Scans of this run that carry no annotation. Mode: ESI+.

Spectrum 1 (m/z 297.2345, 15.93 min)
<pre>
m/z 109.0611 (I=5)
m/z 226.9486 (I=4)
m/z 237.1118 (I=6)
m/z 257.2427 (I=5)
m/z 264.2187 (I=5)
m/z 271.7714 (I=5)
m/z 278.1179 (I=5)
m/z 283.1609 (I=5)
m/z 295.0888 (I=6)
m/z 297.2386 (I=100)
</pre>

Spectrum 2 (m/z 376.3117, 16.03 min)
<pre>
m/z 146.0956 (I=6)
m/z 158.9638 (I=6)
m/z 219.1494 (I=6)
m/z 226.9522 (I=6)
m/z 264.0242 (I=7)
m/z 308.1472 (I=6)
m/z 309.2007 (I=7)
m/z 349.1241 (I=5)
m/z 374.3113 (I=6)
m/z 376.3163 (I=100)
</pre>

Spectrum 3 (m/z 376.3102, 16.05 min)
<pre>
m/z 126.9803 (I=95)
m/z 128.9572 (I=80)
m/z 141.1251 (I=78)
m/z 158.9640 (I=80)
m/z 193.0789 (I=75)
m/z 281.8847 (I=75)
m/z 308.8747 (I=78)
m/z 309.1920 (I=96)
m/z 368.0895 (I=100)
m/z 374.3017 (I=84)
</pre>

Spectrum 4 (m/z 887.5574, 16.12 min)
<pre>
m/z 369.2591 (I=1)
m/z 371.2884 (I=1)
m/z 387.2708 (I=1)
m/z 388.2745 (I=1)
m/z 469.3282 (I=1)
m/z 571.3153 (I=1)
m/z 725.5222 (I=1)
m/z 856.3062 (I=1)
m/z 885.1074 (I=1)
m/z 887.5683 (I=100)
</pre>

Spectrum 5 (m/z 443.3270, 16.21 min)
<pre>
m/z 142.0322 (I=9)
m/z 172.9116 (I=8)
m/z 334.2434 (I=13)
m/z 347.8800 (I=12)
m/z 350.8712 (I=11)
m/z 376.9522 (I=9)
m/z 401.2843 (I=12)
m/z 402.1260 (I=8)
m/z 441.2825 (I=9)
m/z 443.3309 (I=100)
</pre>

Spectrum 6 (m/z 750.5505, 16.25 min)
<pre>
m/z 185.0688 (I=69)
m/z 187.0753 (I=70)
m/z 527.5895 (I=85)
m/z 591.2687 (I=74)
m/z 616.3627 (I=64)
m/z 626.3651 (I=82)
m/z 657.7123 (I=70)
m/z 679.9332 (I=84)
m/z 746.5329 (I=64)
m/z 747.5862 (I=100)
</pre>

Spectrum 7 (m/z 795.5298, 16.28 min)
<pre>
m/z 195.0560 (I=8)
m/z 217.1050 (I=11)
m/z 326.2176 (I=10)
m/z 369.2360 (I=8)
m/z 502.3954 (I=8)
m/z 537.4731 (I=8)
m/z 703.7362 (I=8)
m/z 720.8356 (I=8)
m/z 744.1766 (I=9)
m/z 795.5351 (I=100)
</pre>

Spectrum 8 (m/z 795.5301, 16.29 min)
<pre>
m/z 107.8980 (I=8)
m/z 393.2935 (I=7)
m/z 427.2359 (I=7)
m/z 450.2854 (I=7)
m/z 547.4532 (I=8)
m/z 549.9709 (I=8)
m/z 554.9252 (I=7)
m/z 716.3102 (I=8)
m/z 746.4688 (I=7)
m/z 795.5411 (I=100)
</pre>

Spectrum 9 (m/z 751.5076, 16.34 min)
<pre>
m/z 145.0511 (I=83)
m/z 193.0485 (I=79)
m/z 443.3691 (I=70)
m/z 461.2316 (I=100)
m/z 466.0832 (I=70)
m/z 612.8831 (I=86)
m/z 707.5430 (I=68)
m/z 709.3548 (I=71)
m/z 719.6229 (I=65)
m/z 747.5413 (I=70)
</pre>

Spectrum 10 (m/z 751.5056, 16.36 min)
<pre>
m/z 175.1459 (I=3)
m/z 184.0868 (I=3)
m/z 269.2505 (I=3)
m/z 343.3062 (I=4)
m/z 479.4074 (I=3)
m/z 533.0474 (I=4)
m/z 538.0589 (I=3)
m/z 719.8200 (I=4)
m/z 731.7993 (I=3)
m/z 751.5162 (I=100)
</pre>

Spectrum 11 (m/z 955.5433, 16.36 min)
<pre>
m/z 163.7958 (I=6)
m/z 344.9419 (I=8)
m/z 456.2436 (I=6)
m/z 527.0079 (I=7)
m/z 667.3041 (I=8)
m/z 685.3292 (I=7)
m/z 887.5665 (I=100)
m/z 888.5734 (I=33)
m/z 889.5803 (I=29)
m/z 909.5477 (I=10)
</pre>

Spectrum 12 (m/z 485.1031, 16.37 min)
<pre>
m/z 156.0811 (I=8)
m/z 223.0591 (I=8)
m/z 269.1002 (I=7)
m/z 347.8091 (I=9)
m/z 348.2888 (I=7)
m/z 402.2253 (I=10)
m/z 439.8511 (I=9)
m/z 462.2450 (I=7)
m/z 482.3799 (I=7)
m/z 485.1080 (I=100)
</pre>

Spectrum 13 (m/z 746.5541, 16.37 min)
<pre>
m/z 263.1583 (I=75)
m/z 270.9842 (I=90)
m/z 342.9670 (I=100)
m/z 494.4322 (I=79)
m/z 544.8254 (I=75)
m/z 581.0131 (I=87)
m/z 650.4113 (I=79)
m/z 717.3070 (I=79)
m/z 734.5803 (I=83)
m/z 742.4558 (I=87)
</pre>

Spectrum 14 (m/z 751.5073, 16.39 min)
<pre>
m/z 184.0715 (I=6)
m/z 186.0707 (I=3)
m/z 218.1079 (I=4)
m/z 366.8916 (I=3)
m/z 544.3569 (I=4)
m/z 637.7334 (I=4)
m/z 713.5121 (I=3)
m/z 740.3647 (I=3)
m/z 749.5457 (I=3)
m/z 751.5167 (I=100)
</pre>

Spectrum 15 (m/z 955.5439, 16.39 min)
<pre>
m/z 160.0425 (I=8)
m/z 397.2554 (I=6)
m/z 461.1336 (I=7)
m/z 667.3021 (I=7)
m/z 864.7682 (I=6)
m/z 887.5666 (I=100)
m/z 888.5745 (I=30)
m/z 889.5674 (I=8)
m/z 909.5500 (I=6)
m/z 955.5577 (I=17)
</pre>

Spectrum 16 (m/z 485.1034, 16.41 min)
<pre>
m/z 141.1608 (I=67)
m/z 223.0537 (I=76)
m/z 225.0588 (I=100)
m/z 385.3499 (I=62)
m/z 397.3313 (I=65)
m/z 406.7337 (I=62)
m/z 452.9728 (I=62)
m/z 453.7695 (I=67)
m/z 479.4381 (I=64)
m/z 482.2456 (I=62)
</pre>

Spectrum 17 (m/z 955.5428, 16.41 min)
<pre>
m/z 184.0360 (I=10)
m/z 329.0821 (I=11)
m/z 645.3422 (I=27)
m/z 646.3611 (I=17)
m/z 887.5758 (I=100)
m/z 887.7027 (I=10)
m/z 888.5696 (I=60)
m/z 889.5679 (I=22)
m/z 909.5635 (I=11)
m/z 955.5556 (I=33)
</pre>

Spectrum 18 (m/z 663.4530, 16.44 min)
<pre>
m/z 189.8377 (I=75)
m/z 193.1511 (I=91)
m/z 199.0881 (I=100)
m/z 223.2112 (I=75)
m/z 265.9591 (I=98)
m/z 325.0718 (I=82)
m/z 472.3224 (I=75)
m/z 516.6017 (I=79)
m/z 525.6892 (I=89)
m/z 608.4423 (I=86)
</pre>

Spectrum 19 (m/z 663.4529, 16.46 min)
<pre>
m/z 101.0611 (I=3)
m/z 123.1188 (I=3)
m/z 166.0890 (I=3)
m/z 227.2076 (I=3)
m/z 302.2159 (I=3)
m/z 365.1248 (I=3)
m/z 523.8605 (I=3)
m/z 621.0507 (I=3)
m/z 659.5302 (I=3)
m/z 663.4628 (I=100)
</pre>

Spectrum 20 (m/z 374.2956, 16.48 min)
<pre>
m/z 119.0799 (I=92)
m/z 171.1104 (I=73)
m/z 222.2457 (I=71)
m/z 223.0594 (I=88)
m/z 285.2870 (I=76)
m/z 295.2839 (I=76)
m/z 298.2601 (I=98)
m/z 349.6606 (I=86)
m/z 369.6648 (I=100)
m/z 372.2304 (I=85)
</pre>

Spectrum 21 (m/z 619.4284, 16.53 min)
<pre>
m/z 177.1166 (I=27)
m/z 347.9206 (I=25)
m/z 463.4828 (I=24)
m/z 478.2883 (I=30)
m/z 513.8812 (I=26)
m/z 540.4581 (I=26)
m/z 555.3478 (I=29)
m/z 561.5943 (I=24)
m/z 605.9745 (I=26)
m/z 617.5038 (I=100)
</pre>

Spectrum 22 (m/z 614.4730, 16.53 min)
<pre>
m/z 213.0027 (I=34)
m/z 221.2200 (I=37)
m/z 306.1522 (I=34)
m/z 359.3286 (I=40)
m/z 447.3637 (I=40)
m/z 597.2996 (I=37)
m/z 597.4419 (I=38)
m/z 598.4596 (I=44)
m/z 612.3608 (I=40)
m/z 614.4786 (I=100)
</pre>

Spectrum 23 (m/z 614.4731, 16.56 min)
<pre>
m/z 233.1749 (I=30)
m/z 234.1789 (I=26)
m/z 302.2230 (I=33)
m/z 302.9258 (I=26)
m/z 311.2198 (I=29)
m/z 311.2649 (I=25)
m/z 331.2265 (I=30)
m/z 597.4409 (I=33)
m/z 603.8508 (I=29)
m/z 614.4822 (I=100)
</pre>

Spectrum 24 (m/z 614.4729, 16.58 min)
<pre>
m/z 99.9000 (I=38)
m/z 274.1856 (I=37)
m/z 315.3029 (I=40)
m/z 375.3043 (I=40)
m/z 409.1494 (I=56)
m/z 463.1195 (I=39)
m/z 491.9051 (I=36)
m/z 496.7685 (I=44)
m/z 597.4561 (I=100)
m/z 612.3964 (I=40)
</pre>

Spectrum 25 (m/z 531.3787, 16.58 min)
<pre>
m/z 239.2409 (I=6)
m/z 277.1830 (I=5)
m/z 363.2867 (I=6)
m/z 403.8045 (I=7)
m/z 464.1180 (I=6)
m/z 486.0469 (I=5)
m/z 515.7925 (I=6)
m/z 528.1475 (I=5)
m/z 528.3671 (I=5)
m/z 531.3832 (I=100)
</pre>

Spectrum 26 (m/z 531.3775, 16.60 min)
<pre>
m/z 158.9766 (I=8)
m/z 173.0896 (I=8)
m/z 242.1463 (I=9)
m/z 429.2712 (I=8)
m/z 444.1909 (I=7)
m/z 464.1001 (I=8)
m/z 475.3243 (I=7)
m/z 483.3774 (I=10)
m/z 491.0306 (I=7)
m/z 531.3853 (I=100)
</pre>

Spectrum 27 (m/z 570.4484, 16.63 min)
<pre>
m/z 177.1120 (I=37)
m/z 271.2564 (I=14)
m/z 315.2846 (I=16)
m/z 371.2216 (I=28)
m/z 430.9181 (I=15)
m/z 524.8172 (I=16)
m/z 531.0276 (I=15)
m/z 546.9882 (I=17)
m/z 553.4316 (I=84)
m/z 570.4542 (I=100)
</pre>

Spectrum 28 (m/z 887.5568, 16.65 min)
<pre>
m/z 226.9473 (I=3)
m/z 308.0881 (I=1)
m/z 378.7665 (I=1)
m/z 388.2780 (I=1)
m/z 425.4978 (I=1)
m/z 589.3189 (I=1)
m/z 627.3856 (I=1)
m/z 792.8146 (I=1)
m/z 885.0137 (I=1)
m/z 887.5688 (I=100)
</pre>

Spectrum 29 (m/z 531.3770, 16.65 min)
<pre>
m/z 220.1289 (I=76)
m/z 418.3920 (I=85)
m/z 432.7131 (I=80)
m/z 487.3200 (I=80)
m/z 487.3721 (I=93)
m/z 501.7219 (I=100)
m/z 511.3952 (I=95)
m/z 511.4475 (I=78)
m/z 524.7078 (I=84)
m/z 525.8847 (I=78)
</pre>

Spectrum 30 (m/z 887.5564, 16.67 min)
<pre>
m/z 107.0480 (I=2)
m/z 226.9552 (I=3)
m/z 288.9089 (I=2)
m/z 315.1505 (I=2)
m/z 387.2075 (I=2)
m/z 387.2675 (I=2)
m/z 389.2664 (I=2)
m/z 630.0510 (I=2)
m/z 725.5088 (I=2)
m/z 887.5662 (I=100)
</pre>

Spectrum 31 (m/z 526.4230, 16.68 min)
<pre>
m/z 111.0280 (I=29)
m/z 163.1445 (I=23)
m/z 177.1129 (I=28)
m/z 223.1485 (I=21)
m/z 508.8763 (I=21)
m/z 509.3987 (I=100)
m/z 510.4068 (I=44)
m/z 523.4731 (I=22)
m/z 524.3160 (I=25)
m/z 526.4277 (I=46)
</pre>

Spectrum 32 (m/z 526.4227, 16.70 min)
<pre>
m/z 133.0837 (I=15)
m/z 235.0993 (I=14)
m/z 268.2489 (I=14)
m/z 271.2565 (I=17)
m/z 315.2877 (I=14)
m/z 327.1967 (I=17)
m/z 509.3997 (I=100)
m/z 510.4074 (I=36)
m/z 523.3683 (I=15)
m/z 526.4256 (I=58)
</pre>

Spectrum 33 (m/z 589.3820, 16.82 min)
<pre>
m/z 293.0066 (I=8)
m/z 311.2579 (I=14)
m/z 335.2408 (I=8)
m/z 362.8460 (I=7)
m/z 489.3690 (I=8)
m/z 521.4165 (I=8)
m/z 555.3477 (I=9)
m/z 586.4136 (I=9)
m/z 587.3464 (I=8)
m/z 589.3896 (I=100)
</pre>

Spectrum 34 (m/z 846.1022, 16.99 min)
<pre>
m/z 289.0105 (I=17)
m/z 294.9419 (I=16)
m/z 369.2706 (I=21)
m/z 429.2961 (I=17)
m/z 471.9804 (I=18)
m/z 508.1537 (I=19)
m/z 509.3030 (I=19)
m/z 575.4810 (I=19)
m/z 784.0518 (I=17)
m/z 846.1099 (I=100)
</pre>

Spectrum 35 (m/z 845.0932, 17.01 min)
<pre>
m/z 119.0864 (I=69)
m/z 219.2086 (I=97)
m/z 234.0386 (I=75)
m/z 281.9182 (I=74)
m/z 445.2950 (I=100)
m/z 553.8716 (I=77)
m/z 559.5211 (I=71)
m/z 718.2943 (I=72)
m/z 740.4892 (I=69)
m/z 770.8489 (I=87)
</pre>

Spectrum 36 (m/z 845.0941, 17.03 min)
<pre>
m/z 226.9566 (I=87)
m/z 283.9807 (I=84)
m/z 330.7121 (I=77)
m/z 330.8895 (I=89)
m/z 507.3511 (I=76)
m/z 527.4154 (I=92)
m/z 529.3370 (I=100)
m/z 541.2501 (I=97)
m/z 795.1260 (I=82)
m/z 822.6025 (I=79)
</pre>

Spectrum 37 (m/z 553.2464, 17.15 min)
<pre>
m/z 206.0994 (I=2)
m/z 229.9458 (I=2)
m/z 299.2507 (I=2)
m/z 372.2368 (I=2)
m/z 419.1859 (I=4)
m/z 468.3204 (I=2)
m/z 521.9895 (I=2)
m/z 523.2636 (I=2)
m/z 550.6253 (I=2)
m/z 553.2545 (I=100)
</pre>

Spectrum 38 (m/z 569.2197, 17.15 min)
<pre>
m/z 158.9593 (I=71)
m/z 173.1000 (I=78)
m/z 199.9707 (I=80)
m/z 278.7622 (I=61)
m/z 310.3141 (I=70)
m/z 362.9258 (I=100)
m/z 374.1363 (I=75)
m/z 520.6398 (I=63)
m/z 528.3937 (I=68)
m/z 533.3140 (I=62)
</pre>

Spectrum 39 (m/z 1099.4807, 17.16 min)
<pre>
m/z 158.9615 (I=4)
m/z 433.8526 (I=4)
m/z 500.5675 (I=4)
m/z 552.1583 (I=4)
m/z 569.2308 (I=100)
m/z 570.2316 (I=45)
m/z 571.2244 (I=13)
m/z 572.2289 (I=4)
m/z 700.4716 (I=3)
m/z 1094.9720 (I=4)
</pre>

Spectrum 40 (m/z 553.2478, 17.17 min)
<pre>
m/z 299.2506 (I=3)
m/z 375.1031 (I=2)
m/z 419.1868 (I=5)
m/z 433.1604 (I=2)
m/z 494.0430 (I=2)
m/z 528.2883 (I=2)
m/z 536.9194 (I=2)
m/z 539.4821 (I=2)
m/z 551.7326 (I=2)
m/z 553.2552 (I=100)
</pre>

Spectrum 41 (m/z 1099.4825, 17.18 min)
<pre>
m/z 441.3052 (I=8)
m/z 507.1488 (I=8)
m/z 511.9293 (I=8)
m/z 569.2286 (I=100)
m/z 570.2245 (I=49)
m/z 571.2310 (I=19)
m/z 572.2318 (I=8)
m/z 680.0203 (I=9)
m/z 703.5248 (I=8)
m/z 1044.6708 (I=10)
</pre>

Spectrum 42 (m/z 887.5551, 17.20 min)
<pre>
m/z 181.1043 (I=38)
m/z 200.9486 (I=43)
m/z 226.2305 (I=35)
m/z 265.9783 (I=39)
m/z 291.8835 (I=36)
m/z 343.2180 (I=46)
m/z 553.2563 (I=100)
m/z 554.2547 (I=53)
m/z 726.5328 (I=36)
m/z 818.2692 (I=38)
</pre>

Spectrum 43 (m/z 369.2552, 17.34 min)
<pre>
m/z 121.1060 (I=6)
m/z 252.8702 (I=8)
m/z 299.8255 (I=6)
m/z 309.1087 (I=6)
m/z 309.1891 (I=6)
m/z 310.3522 (I=6)
m/z 321.8278 (I=6)
m/z 329.2037 (I=7)
m/z 367.3533 (I=6)
m/z 369.2597 (I=100)
</pre>

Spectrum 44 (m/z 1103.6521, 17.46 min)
<pre>
m/z 200.9403 (I=8)
m/z 232.9135 (I=6)
m/z 315.0942 (I=6)
m/z 390.9886 (I=6)
m/z 502.8689 (I=6)
m/z 629.8616 (I=6)
m/z 837.8060 (I=7)
m/z 900.2919 (I=7)
m/z 1075.2512 (I=7)
m/z 1103.6625 (I=100)
</pre>

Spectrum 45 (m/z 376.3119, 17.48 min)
<pre>
m/z 106.9594 (I=6)
m/z 226.9615 (I=6)
m/z 264.9147 (I=6)
m/z 265.2484 (I=7)
m/z 315.1575 (I=6)
m/z 330.2343 (I=6)
m/z 333.1960 (I=8)
m/z 340.8951 (I=7)
m/z 374.2973 (I=7)
m/z 376.3168 (I=100)
</pre>

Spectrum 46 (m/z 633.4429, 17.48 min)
<pre>
m/z 158.9615 (I=100)
m/z 226.9480 (I=59)
m/z 286.2963 (I=56)
m/z 334.8038 (I=64)
m/z 377.0989 (I=60)
m/z 561.7313 (I=55)
m/z 562.4182 (I=59)
m/z 562.4721 (I=57)
m/z 587.3735 (I=56)
m/z 631.4047 (I=57)
</pre>

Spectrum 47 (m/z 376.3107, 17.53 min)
<pre>
m/z 132.0198 (I=68)
m/z 133.9017 (I=65)
m/z 137.1130 (I=83)
m/z 151.0962 (I=75)
m/z 161.9416 (I=82)
m/z 184.9711 (I=66)
m/z 214.1284 (I=69)
m/z 296.2558 (I=66)
m/z 297.8853 (I=100)
m/z 314.1688 (I=78)
</pre>

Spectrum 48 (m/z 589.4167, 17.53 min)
<pre>
m/z 133.0854 (I=27)
m/z 173.0775 (I=100)
m/z 174.0860 (I=25)
m/z 216.0403 (I=27)
m/z 419.0111 (I=25)
m/z 437.0923 (I=28)
m/z 513.0468 (I=25)
m/z 520.2220 (I=33)
m/z 585.8500 (I=26)
m/z 587.5608 (I=35)
</pre>

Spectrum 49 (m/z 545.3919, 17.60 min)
<pre>
m/z 129.9945 (I=3)
m/z 151.1525 (I=3)
m/z 191.2359 (I=3)
m/z 197.9774 (I=3)
m/z 261.1379 (I=5)
m/z 301.3064 (I=3)
m/z 481.3973 (I=4)
m/z 542.3263 (I=3)
m/z 543.3948 (I=3)
m/z 545.3994 (I=100)
</pre>

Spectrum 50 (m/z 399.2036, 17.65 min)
<pre>
m/z 109.1040 (I=9)
m/z 121.1043 (I=8)
m/z 149.1265 (I=14)
m/z 161.1326 (I=13)
m/z 163.1538 (I=7)
m/z 203.1738 (I=8)
m/z 381.3467 (I=14)
m/z 382.3407 (I=19)
m/z 397.3252 (I=11)
m/z 399.2095 (I=100)
</pre>

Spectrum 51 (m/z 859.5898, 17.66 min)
<pre>
m/z 123.1213 (I=13)
m/z 151.1431 (I=11)
m/z 184.8823 (I=12)
m/z 193.9711 (I=10)
m/z 321.8613 (I=10)
m/z 411.1536 (I=12)
m/z 441.3008 (I=100)
m/z 442.3021 (I=27)
m/z 443.2917 (I=12)
m/z 685.4052 (I=11)
</pre>

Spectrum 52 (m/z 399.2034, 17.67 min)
<pre>
m/z 118.0138 (I=3)
m/z 121.0970 (I=4)
m/z 148.1238 (I=3)
m/z 153.1265 (I=3)
m/z 231.2146 (I=4)
m/z 243.2040 (I=3)
m/z 396.4165 (I=3)
m/z 397.2884 (I=7)
m/z 397.3188 (I=4)
m/z 399.2092 (I=100)
</pre>

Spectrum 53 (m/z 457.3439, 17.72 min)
<pre>
m/z 139.9993 (I=5)
m/z 158.9639 (I=6)
m/z 185.0765 (I=6)
m/z 351.1578 (I=5)
m/z 390.0085 (I=5)
m/z 413.2048 (I=5)
m/z 451.8623 (I=6)
m/z 454.2645 (I=5)
m/z 455.2870 (I=13)
m/z 457.3478 (I=100)
</pre>

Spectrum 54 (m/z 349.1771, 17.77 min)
<pre>
m/z 99.8900 (I=7)
m/z 180.2162 (I=7)
m/z 197.0655 (I=7)
m/z 202.0789 (I=10)
m/z 266.8101 (I=10)
m/z 284.0813 (I=9)
m/z 343.1591 (I=7)
m/z 347.1565 (I=8)
m/z 347.2121 (I=8)
m/z 349.1804 (I=100)
</pre>

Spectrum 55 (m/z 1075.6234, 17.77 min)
<pre>
m/z 61.9608 (I=16)
m/z 270.9911 (I=16)
m/z 298.2394 (I=16)
m/z 413.2878 (I=15)
m/z 415.3055 (I=19)
m/z 478.4019 (I=18)
m/z 555.8925 (I=16)
m/z 887.5565 (I=22)
m/z 1071.2927 (I=15)
m/z 1075.6362 (I=100)
</pre>

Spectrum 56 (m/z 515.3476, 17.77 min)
<pre>
m/z 226.9616 (I=8)
m/z 287.1356 (I=8)
m/z 392.4066 (I=10)
m/z 393.2430 (I=8)
m/z 401.2165 (I=7)
m/z 472.2962 (I=8)
m/z 512.2856 (I=8)
m/z 513.3134 (I=7)
m/z 513.6560 (I=7)
m/z 515.3529 (I=100)
</pre>

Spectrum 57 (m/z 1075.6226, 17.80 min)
<pre>
m/z 226.9505 (I=10)
m/z 476.9568 (I=11)
m/z 565.4730 (I=10)
m/z 617.5181 (I=16)
m/z 677.1888 (I=9)
m/z 741.4960 (I=9)
m/z 960.9279 (I=13)
m/z 967.8445 (I=10)
m/z 1009.6501 (I=10)
m/z 1075.6345 (I=100)
</pre>

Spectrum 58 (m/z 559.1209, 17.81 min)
<pre>
m/z 233.1986 (I=70)
m/z 262.1904 (I=57)
m/z 357.1483 (I=58)
m/z 372.1099 (I=100)
m/z 373.0947 (I=57)
m/z 400.7654 (I=64)
m/z 483.0400 (I=66)
m/z 483.8497 (I=56)
m/z 555.8606 (I=67)
m/z 557.3568 (I=59)
</pre>

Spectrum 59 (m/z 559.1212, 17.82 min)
<pre>
m/z 235.1268 (I=67)
m/z 319.7855 (I=67)
m/z 379.8519 (I=80)
m/z 380.0963 (I=73)
m/z 388.8344 (I=70)
m/z 502.7523 (I=74)
m/z 508.9928 (I=71)
m/z 555.8640 (I=100)
m/z 556.0469 (I=70)
m/z 557.4255 (I=71)
</pre>

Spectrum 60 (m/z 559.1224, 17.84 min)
<pre>
m/z 173.0820 (I=62)
m/z 232.9835 (I=65)
m/z 343.2407 (I=81)
m/z 460.8265 (I=74)
m/z 501.3707 (I=69)
m/z 503.1907 (I=64)
m/z 518.7985 (I=69)
m/z 547.2825 (I=72)
m/z 556.3724 (I=64)
m/z 557.5134 (I=100)
</pre>

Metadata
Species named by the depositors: Microbial and fungal isolates from lichen
Acquired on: maXis
Study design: Microbial isolates (bacteria, fungi, cyanobacteria) were cultured from a Peltigera hymenina lichen on different agar media and extracted for LC-MS/MS. The data were co-networked with lichen scrape spectra to assign molecules to producer microbes.
Sample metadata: material: agar culture extract
Study: Lichen isolates
